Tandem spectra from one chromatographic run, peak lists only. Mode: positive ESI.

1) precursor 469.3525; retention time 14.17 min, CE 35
>20%: m/z 424.1849 / 451.1041 / 288.2519 / 451.9328 / 369.9707 / 433.1378 / 354.6887 / 423.3347 / 366.8337 / 307.0482

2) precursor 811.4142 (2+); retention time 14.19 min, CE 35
>20%: m/z 736.6502 / 680.1216 / 737.4233
5-20%: m/z 788.5365 / 722.7248 / 1164.5359 / 681.0124 / 1165.5251 / 793.5618 / 666.5040

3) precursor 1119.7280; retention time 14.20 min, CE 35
>20%: m/z 454.4206 / 1018.5513 / 712.3026 / 1101.5032 / 843.5138 / 565.0710 / 987.4148 / 621.3707 / 518.1898 / 649.0282

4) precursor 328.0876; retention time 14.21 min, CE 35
>20%: m/z 166.0246 / 118.0235 / 148.0900
5-20%: m/z 310.0810 / 284.0289

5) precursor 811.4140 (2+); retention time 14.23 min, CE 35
>20%: m/z 737.0226 / 736.3242 / 680.0976 / 788.1688 / 1164.5475
5-20%: m/z 722.6984 / 1165.5822 / 666.5243 / 681.0478 / 793.5887

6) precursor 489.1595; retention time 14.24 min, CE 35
>20%: m/z 471.0270
5-20%: m/z 479.7621 / 413.1245 / 308.9028
<5%: m/z 430.0201 / 413.7963 / 408.1927 / 475.8866

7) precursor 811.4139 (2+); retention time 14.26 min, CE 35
>20%: m/z 737.2284 / 736.4608 / 680.5198 / 679.8695 / 788.7105 / 1165.5549
5-20%: m/z 666.1921 / 722.8375 / 1164.4348 / 1222.6593

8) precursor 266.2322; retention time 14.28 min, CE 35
>20%: m/z 237.9981 / 201.9914 / 250.9610
5-20%: m/z 248.9871 / 248.0459 / 174.0998 / 222.2685 / 224.1290 / 140.0062 / 166.0776

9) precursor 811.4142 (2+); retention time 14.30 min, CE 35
>20%: m/z 736.6103 / 680.0749
5-20%: m/z 737.5786 / 1164.5293 / 722.7217 / 788.5271 / 1165.5809 / 787.8965 / 666.4813 / 1065.4711

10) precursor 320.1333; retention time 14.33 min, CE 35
>20%: m/z 302.0466 / 158.1513
5-20%: m/z 303.0999 / 284.0934 / 140.0704
<5%: m/z 141.0655 / 257.0035

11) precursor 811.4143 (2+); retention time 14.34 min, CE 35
>20%: m/z 736.8882 / 680.2952
5-20%: m/z 788.3138 / 1165.4877 / 666.4194 / 1164.5381 / 794.1310 / 789.0544 / 680.9971 / 722.7727

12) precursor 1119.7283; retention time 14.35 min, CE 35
>20%: m/z 905.2924

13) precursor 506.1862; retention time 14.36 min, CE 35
>20%: m/z 165.1541 / 326.8244 / 308.8935 / 488.3858 / 146.9783 / 326.0646 / 470.6525
5-20%: m/z 325.0589 / 464.7839 / 373.4132

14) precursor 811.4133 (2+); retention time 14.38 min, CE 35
>20%: m/z 736.6367 / 680.1494 / 737.5484
5-20%: m/z 788.1333 / 1164.5659 / 1165.5408 / 722.6826 / 681.0260 / 666.5392 / 793.1981

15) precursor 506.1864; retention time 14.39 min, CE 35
>20%: m/z 165.1113 / 326.8727 / 147.1561 / 309.0955 / 488.2748 / 326.0347 / 324.9846
5-20%: m/z 487.1775 / 343.9968 / 453.0941

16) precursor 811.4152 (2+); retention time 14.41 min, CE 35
>20%: m/z 737.0143 / 736.3093 / 680.1495 / 788.3823
5-20%: m/z 1164.5525 / 1165.5447 / 723.0694 / 666.4551 / 793.6164 / 787.7388

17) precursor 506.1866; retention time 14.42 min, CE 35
>20%: m/z 326.7235 / 165.0716 / 147.1194 / 488.4920 / 324.8532 / 308.9429
5-20%: m/z 487.5449 / 343.8946 / 470.9819 / 437.0547

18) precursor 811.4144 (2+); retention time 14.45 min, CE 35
>20%: m/z 736.7028 / 680.4379 / 737.4482 / 679.8219
5-20%: m/z 666.0988 / 788.6244 / 1164.5048 / 1165.5449 / 722.7492 / 793.5281

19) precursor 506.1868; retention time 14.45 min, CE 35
>20%: m/z 165.1483 / 326.7687 / 147.0791 / 488.1529 / 470.6754 / 309.0328 / 325.0378 / 326.0434
5-20%: m/z 488.7841 / 308.0408

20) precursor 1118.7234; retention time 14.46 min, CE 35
>20%: m/z 742.4679

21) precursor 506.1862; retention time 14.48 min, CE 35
>20%: m/z 165.0944 / 326.3846 / 147.1487 / 327.0243 / 308.8104
5-20%: m/z 325.0338 / 487.8544 / 470.9384 / 487.2211 / 373.9715

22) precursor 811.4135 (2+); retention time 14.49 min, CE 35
>20%: m/z 737.0021 / 680.4722 / 736.2397 / 679.8339 / 788.2079
5-20%: m/z 1164.5074 / 1165.5652 / 722.6840 / 666.4929 / 1065.4155

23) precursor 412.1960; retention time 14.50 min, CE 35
>20%: m/z 191.0601 / 353.0809

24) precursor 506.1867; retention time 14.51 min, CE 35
>20%: m/z 165.1339 / 326.8301 / 147.0360 / 326.1169 / 308.8769 / 324.8842 / 488.0580 / 488.8971 / 470.9676
5-20%: m/z 344.1966

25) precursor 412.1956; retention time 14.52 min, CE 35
>20%: m/z 191.0903 / 353.1014
<5%: m/z 343.9370

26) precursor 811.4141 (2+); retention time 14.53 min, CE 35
>20%: m/z 736.6058 / 680.0947 / 737.4349
5-20%: m/z 788.1406 / 1164.5675 / 1165.5896 / 722.7342 / 666.5007 / 793.6891 / 1066.5309

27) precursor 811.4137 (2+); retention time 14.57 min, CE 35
>20%: m/z 736.6425 / 680.1475 / 737.4529
5-20%: m/z 788.2472 / 1165.5905 / 666.1723 / 681.0012 / 1164.5150 / 723.0613 / 793.2850

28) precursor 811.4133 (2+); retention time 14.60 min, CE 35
>20%: m/z 736.6149 / 680.0792
5-20%: m/z 737.4905 / 788.1696 / 1164.5488 / 722.7891 / 1165.5402 / 666.2437 / 681.0318 / 793.7645

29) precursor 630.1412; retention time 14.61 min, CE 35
>20%: m/z 385.0176 / 468.1709 / 612.3512 / 568.4208 / 355.3774 / 376.7787 / 621.5341 / 464.8145 / 428.1957 / 422.3754

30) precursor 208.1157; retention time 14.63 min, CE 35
>20%: m/z 167.0228 / 190.1380 / 152.1960 / 185.0647 / 191.1039 / 151.1273 / 188.0947
5-20%: m/z 134.1018 / 166.0257 / 180.0842

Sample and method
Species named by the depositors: Brassica oleracea var. capitata
MS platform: LTQ-FT (Thermo Fisher Scientific)
This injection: tissue: leaf; cultivar: YR Tenkuu; organism: Brassica oleracea var. capitata
Study: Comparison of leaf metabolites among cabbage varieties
